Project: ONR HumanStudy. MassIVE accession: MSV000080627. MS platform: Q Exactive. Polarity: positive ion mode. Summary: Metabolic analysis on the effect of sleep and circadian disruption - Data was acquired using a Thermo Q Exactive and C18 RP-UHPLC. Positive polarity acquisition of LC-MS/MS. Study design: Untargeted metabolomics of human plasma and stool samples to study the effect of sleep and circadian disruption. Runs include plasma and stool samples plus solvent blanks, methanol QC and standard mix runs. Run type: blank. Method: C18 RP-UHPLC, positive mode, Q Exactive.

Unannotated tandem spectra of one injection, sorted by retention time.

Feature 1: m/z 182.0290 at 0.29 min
ProductMz, I (%)
58.9608, 3.1
72.9372, 12.9
90.9475, 7.8
113.9636, 72.1
116.9661, 13.8
130.9819, 15.3
131.9742, 33.6
141.9585, 16.9
144.9974, 10.4
156.9973, 7.2
158.0166, 3.8
159.0129, 100.0
159.9689, 21.2
160.0134, 11.5
161.0087, 3.3

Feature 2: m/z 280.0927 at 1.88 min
ProductMz, I (%)
68.0496, 3.6
92.0492, 12.0
108.0442, 28.1
109.0476, 3.4
122.0711, 4.1
124.0868, 58.2
125.0905, 7.6
156.0111, 45.0
157.0146, 7.1
158.0064, 5.0
204.0435, 100.0
205.0466, 17.4
206.0385, 11.5
213.1131, 7.2
280.0927, 29.4

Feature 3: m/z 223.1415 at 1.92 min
ProductMz, I (%)
58.0657, 0.7
72.9376, 2.1
95.0864, 0.7
99.0445, 0.8
102.9485, 1.0
113.9636, 8.9
119.0498, 1.8
131.9759, 2.9
132.9598, 1.1
137.9657, 2.7
141.9604, 9.3
153.9603, 2.3
155.9745, 18.1
156.9842, 5.5
157.9845, 0.8
159.9478, 0.8
159.9689, 12.0
171.9720, 0.7
174.9949, 3.8
176.9804, 14.9
177.9563, 12.0
182.9636, 1.2
194.9943, 2.9
199.9966, 17.1
200.9722, 12.6
201.0007, 1.1
201.9768, 2.5
223.1414, 100.0

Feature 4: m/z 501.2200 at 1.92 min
ProductMz, I (%)
223.1413, 100.0
224.1446, 13.8
301.0716, 45.8
302.0759, 6.3

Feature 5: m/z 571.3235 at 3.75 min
ProductMz, I (%)
89.0601, 6.6
123.1182, 31.0
133.0874, 6.5
145.0508, 10.5
162.0770, 6.7
202.1077, 100.0
228.1246, 5.4
345.0793, 5.0
571.3276, 7.5

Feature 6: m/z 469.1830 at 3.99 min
ProductMz, I (%)
57.9506, 5.2
85.1188, 6.4
133.0664, 31.5
319.1202, 9.3
469.1826, 100.0

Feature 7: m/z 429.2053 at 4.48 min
ProductMz, I (%)
80.9483, 3.1
119.0865, 4.1
131.1053, 3.4
133.0648, 100.0
134.0691, 6.1
195.2180, 3.3
266.1406, 3.9
277.7193, 4.9
340.8234, 4.1
429.2097, 49.8

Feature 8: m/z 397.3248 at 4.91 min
ProductMz, I (%)
69.0453, 3.7
119.0868, 4.4
379.2672, 4.7
379.3133, 100.0
380.3164, 36.5
381.3203, 3.8
397.3242, 34.3

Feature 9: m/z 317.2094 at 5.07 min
ProductMz, I (%)
76.9672, 4.1
109.1019, 5.4
112.0641, 4.9
253.8662, 8.9
271.2074, 7.4
317.2097, 100.0

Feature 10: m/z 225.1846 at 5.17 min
ProductMz, I (%)
69.0701, 4.7
74.9376, 6.2
83.0856, 3.6
85.0283, 9.0
90.9765, 8.2
95.0853, 4.1
99.0438, 5.7
109.1023, 3.2
114.9562, 40.8
115.9641, 23.7
116.9719, 21.1
117.9796, 40.1
127.0770, 3.3
132.9668, 24.8
133.9746, 8.0
139.9879, 12.8
140.9957, 11.7
143.9590, 14.9
150.9790, 3.4
156.9771, 3.9
161.9693, 100.0
162.0088, 3.7
162.9734, 3.6
179.9801, 11.0
184.9855, 11.1
201.9736, 4.5
225.1880, 21.6

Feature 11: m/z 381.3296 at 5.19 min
ProductMz, I (%)
129.0478, 17.9
129.1369, 2.4
145.0430, 19.7
209.1872, 2.5
336.8988, 3.6
351.2301, 2.9
363.3223, 4.9
366.3057, 3.3
381.3293, 100.0

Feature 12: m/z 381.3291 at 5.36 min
ProductMz, I (%)
113.0173, 1.2
129.0478, 18.4
131.0273, 3.1
145.0427, 24.0
146.0454, 1.4
147.0234, 1.4
347.2930, 2.2
363.3185, 5.8
364.3216, 2.6
365.3045, 3.6
381.3290, 100.0

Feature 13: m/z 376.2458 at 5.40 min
ProductMz, I (%)
50.0494, 2.0
57.0707, 2.2
90.9721, 3.0
90.9770, 10.1
91.9251, 3.8
111.0513, 2.7
148.9839, 2.9
276.1923, 2.7
284.2087, 3.3
284.2392, 15.5
330.2395, 48.7
331.2474, 3.5
376.2455, 100.0

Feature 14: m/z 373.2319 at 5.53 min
ProductMz, I (%)
90.9765, 81.1
327.2260, 100.0
328.2294, 23.2
373.2325, 22.2

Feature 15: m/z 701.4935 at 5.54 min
ProductMz, I (%)
90.9765, 59.5
327.2261, 97.3
328.2299, 19.8
373.2321, 100.0
374.2356, 23.6

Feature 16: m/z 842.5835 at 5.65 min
ProductMz, I (%)
87.0446, 4.9
89.0604, 15.6
133.0870, 5.4
184.0733, 17.2
268.0052, 3.4
283.2622, 100.0
284.2653, 18.3

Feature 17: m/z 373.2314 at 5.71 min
ProductMz, I (%)
90.9765, 100.0
130.9358, 3.2
199.1680, 3.0
288.1205, 3.2
327.2263, 99.0
328.2358, 15.7
373.2361, 26.7

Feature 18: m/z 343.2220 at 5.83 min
ProductMz, I (%)
80.9486, 1.8
89.0604, 8.9
90.9765, 14.3
107.9668, 23.9
133.0872, 6.8
142.8837, 1.3
163.0775, 1.6
299.1945, 13.4
303.1558, 1.8
327.2047, 2.4
343.2216, 100.0

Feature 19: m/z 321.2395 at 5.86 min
ProductMz, I (%)
69.0704, 3.8
85.0291, 4.2
90.9772, 5.2
95.0862, 4.5
184.8888, 100.0
185.8918, 12.3
252.8790, 4.4
255.0613, 5.6
305.2138, 5.6

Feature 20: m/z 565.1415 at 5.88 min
ProductMz, I (%)
90.9765, 100.0
158.9639, 53.4
226.9511, 36.5
311.2990, 6.0
329.2420, 65.0
330.2515, 13.5
429.1752, 11.2

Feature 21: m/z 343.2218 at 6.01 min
ProductMz, I (%)
80.9484, 5.8
87.9770, 4.3
89.0604, 17.9
90.9765, 30.1
101.0864, 3.5
107.9679, 37.3
132.0462, 4.0
133.0871, 6.7
163.0758, 4.1
184.0388, 3.4
299.1996, 23.3
327.2066, 5.1
339.2686, 3.7
343.2216, 100.0

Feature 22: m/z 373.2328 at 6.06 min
ProductMz, I (%)
90.9765, 100.0
327.2262, 85.3
328.2312, 15.6
373.2361, 20.3

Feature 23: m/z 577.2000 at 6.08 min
ProductMz, I (%)
59.0498, 13.4
77.9696, 6.6
80.0762, 6.5
86.9468, 7.3
90.9765, 100.0
98.0309, 6.6
158.9664, 8.6
191.8535, 7.8
193.0558, 6.3
327.2265, 69.3
328.2321, 13.9
373.2320, 59.4
374.2426, 13.8

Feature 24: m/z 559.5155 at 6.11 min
ProductMz, I (%)
54.0549, 3.7
54.0840, 4.8
90.9775, 31.0
158.9656, 8.7
373.7784, 7.3
529.0731, 5.7
559.5162, 100.0

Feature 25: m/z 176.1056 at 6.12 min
ProductMz, I (%)
58.0657, 4.3
62.9822, 3.0
68.0500, 4.6
81.0457, 3.0
82.0525, 29.7
88.0215, 31.9
90.9771, 4.0
93.0455, 4.0
94.0530, 6.3
95.0560, 3.2
95.0613, 19.8
107.9669, 32.6
108.0692, 4.2
116.9720, 4.0
119.0506, 14.0
125.1191, 3.2
134.0712, 47.4
135.0793, 100.0
136.0879, 7.3
153.0912, 3.3
161.0835, 5.4
176.1076, 54.4

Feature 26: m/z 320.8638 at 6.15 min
ProductMz, I (%)
57.0857, 3.6
95.0861, 4.2
107.9619, 4.5
112.0391, 4.0
118.0870, 3.9
184.8890, 100.0
184.9823, 17.5
252.8795, 5.8
255.0613, 23.9
305.2124, 9.8

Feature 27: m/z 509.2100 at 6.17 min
ProductMz, I (%)
57.0707, 5.9
75.0407, 5.2
90.9765, 79.2
158.9661, 19.7
327.2264, 94.5
328.2361, 21.0
373.2318, 100.0
374.2426, 22.5
469.3376, 20.4

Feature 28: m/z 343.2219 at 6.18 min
ProductMz, I (%)
70.0561, 2.8
87.9425, 4.0
89.0604, 13.6
90.9765, 29.2
107.9667, 32.1
132.0454, 5.3
133.0870, 7.1
163.0765, 4.3
174.8638, 3.5
267.0089, 3.7
299.1976, 7.9
343.2226, 100.0

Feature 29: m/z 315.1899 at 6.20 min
ProductMz, I (%)
80.9477, 59.5
90.9770, 18.2
104.0089, 4.8
114.0119, 5.1
277.8060, 5.8
315.1899, 100.0

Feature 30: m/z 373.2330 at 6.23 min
ProductMz, I (%)
90.9766, 100.0
327.2265, 86.6
328.2303, 21.1
373.2363, 16.1

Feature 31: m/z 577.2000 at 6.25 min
ProductMz, I (%)
70.1010, 6.1
90.9765, 69.7
142.0518, 6.1
149.1635, 6.0
158.9654, 9.0
306.8981, 8.2
327.2260, 70.4
328.2343, 14.4
373.2322, 100.0
374.2398, 23.9

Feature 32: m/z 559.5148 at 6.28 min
ProductMz, I (%)
90.9771, 10.0
158.9665, 5.9
204.7614, 4.8
255.0604, 5.4
559.5150, 100.0

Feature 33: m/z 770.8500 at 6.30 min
ProductMz, I (%)
76.8789, 4.6
90.9765, 85.4
158.9638, 78.1
184.0734, 81.7
185.0792, 7.8
226.9510, 100.0
294.9407, 12.9

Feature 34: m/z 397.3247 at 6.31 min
ProductMz, I (%)
53.0221, 3.9
55.0549, 4.1
57.0704, 3.7
58.0659, 4.6
81.9868, 4.1
90.9773, 22.0
97.0771, 3.8
117.1169, 3.9
131.8532, 4.1
142.9216, 4.8
158.9656, 8.1
162.9993, 5.1
223.2684, 4.5
362.7025, 4.9
379.3127, 100.0
380.3161, 37.3
381.3215, 6.7
397.3278, 43.0

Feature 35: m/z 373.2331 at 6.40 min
ProductMz, I (%)
90.9766, 100.0
158.9653, 3.2
327.2263, 96.7
328.2304, 21.2
373.2368, 16.9

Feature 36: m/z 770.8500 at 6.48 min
ProductMz, I (%)
54.8956, 3.7
60.0692, 4.2
64.0207, 3.8
71.0828, 4.5
90.9765, 74.0
158.9640, 69.2
184.0757, 30.7
226.9513, 100.0
255.9054, 4.7
266.2344, 5.7
274.3032, 4.8
294.9410, 17.4
362.9324, 7.6
402.6808, 5.5
702.1630, 6.3

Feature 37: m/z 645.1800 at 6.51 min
ProductMz, I (%)
86.9792, 5.0
90.9766, 51.6
106.9715, 6.7
111.1289, 5.0
149.9335, 5.7
158.9667, 6.0
167.0717, 5.5
271.8819, 6.6
300.1862, 7.5
327.2260, 90.1
373.2326, 100.0
374.2404, 22.4

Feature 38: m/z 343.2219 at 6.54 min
ProductMz, I (%)
89.0605, 4.9
90.9774, 17.4
107.9677, 19.3
133.0873, 5.3
267.1220, 3.0
299.1998, 15.9
343.2219, 100.0

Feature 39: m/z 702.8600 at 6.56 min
ProductMz, I (%)
90.9766, 90.1
91.0579, 3.1
149.1506, 3.1
158.9639, 76.5
226.9512, 100.0
294.9427, 12.1
362.9308, 5.5
430.8592, 3.3
579.9566, 3.0
673.8160, 4.4

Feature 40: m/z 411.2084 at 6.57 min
ProductMz, I (%)
90.9774, 29.9
107.9667, 36.4
205.9118, 5.5
299.1980, 9.4
316.1040, 5.4
325.2142, 7.5
343.2219, 100.0
344.2292, 19.7
345.2028, 8.9
393.2299, 5.6

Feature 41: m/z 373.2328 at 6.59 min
ProductMz, I (%)
90.9766, 100.0
327.1917, 5.1
327.2266, 92.8
328.2292, 20.5
373.2344, 21.0

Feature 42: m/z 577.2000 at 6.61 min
ProductMz, I (%)
90.0791, 5.9
90.9765, 74.8
158.9645, 5.1
254.0286, 5.6
326.7950, 5.6
327.2265, 99.3
328.2346, 23.6
373.2326, 100.0
374.2433, 11.0

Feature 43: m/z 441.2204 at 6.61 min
ProductMz, I (%)
59.0586, 3.7
59.0612, 17.5
77.1048, 3.2
90.9765, 100.0
92.9819, 3.6
101.0595, 3.3
158.9655, 6.9
202.1697, 3.6
225.0487, 4.3
271.1563, 5.5
317.0175, 3.8
327.2257, 90.1
328.2359, 19.1
373.2314, 66.3
374.2408, 15.4
427.2914, 4.7

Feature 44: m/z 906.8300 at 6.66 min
ProductMz, I (%)
57.0449, 4.7
73.9774, 5.5
90.9765, 50.8
95.9298, 6.1
141.8481, 6.5
142.8983, 6.1
158.9641, 65.2
226.9305, 12.2
226.9510, 100.0
294.9408, 13.6
362.9315, 9.8
381.1909, 6.7

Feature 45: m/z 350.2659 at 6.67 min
ProductMz, I (%)
69.0955, 5.2
85.9250, 5.6
90.9772, 12.1
151.0983, 5.9
207.9626, 7.1
254.9363, 6.0
259.0941, 5.8
283.0911, 9.0
304.2602, 99.9
305.2662, 19.0
311.1275, 12.6
311.2014, 8.5
350.2660, 100.0

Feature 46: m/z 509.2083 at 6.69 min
ProductMz, I (%)
71.0858, 3.6
89.0604, 3.9
90.9765, 95.3
226.9550, 4.9
281.2548, 3.2
327.2265, 100.0
328.2360, 24.2
373.2322, 77.3
374.2432, 22.3
430.7282, 4.0
440.9134, 3.3
456.4691, 3.6
469.3842, 5.7
470.8469, 4.3
483.0841, 3.9

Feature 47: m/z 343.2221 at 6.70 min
ProductMz, I (%)
89.0603, 5.0
90.9766, 21.5
107.9677, 17.1
132.0456, 2.5
133.0871, 2.9
156.0119, 2.9
197.8230, 3.0
201.1174, 2.9
265.7411, 3.0
299.1952, 21.5
343.2220, 100.0

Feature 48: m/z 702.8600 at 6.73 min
ProductMz, I (%)
90.9765, 79.2
158.9639, 68.8
226.9310, 5.3
226.9512, 100.0
294.9380, 12.7
362.9319, 7.0

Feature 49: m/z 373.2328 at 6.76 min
ProductMz, I (%)
90.9766, 100.0
327.2263, 91.7
328.2292, 19.1
373.2378, 15.7

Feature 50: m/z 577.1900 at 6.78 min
ProductMz, I (%)
78.9514, 4.5
90.9766, 71.3
158.9654, 8.0
162.0405, 4.9
327.2260, 100.0
328.2365, 28.1
373.2324, 94.3
374.2401, 8.9
444.2347, 5.7

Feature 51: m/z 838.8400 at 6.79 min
ProductMz, I (%)
73.0290, 5.3
90.9766, 54.6
158.9640, 49.0
226.9515, 100.0
294.9419, 17.5
316.1381, 4.3
362.9312, 8.3
430.9217, 4.9
459.7985, 4.9
508.4280, 4.5
526.8180, 4.8
549.2036, 4.1
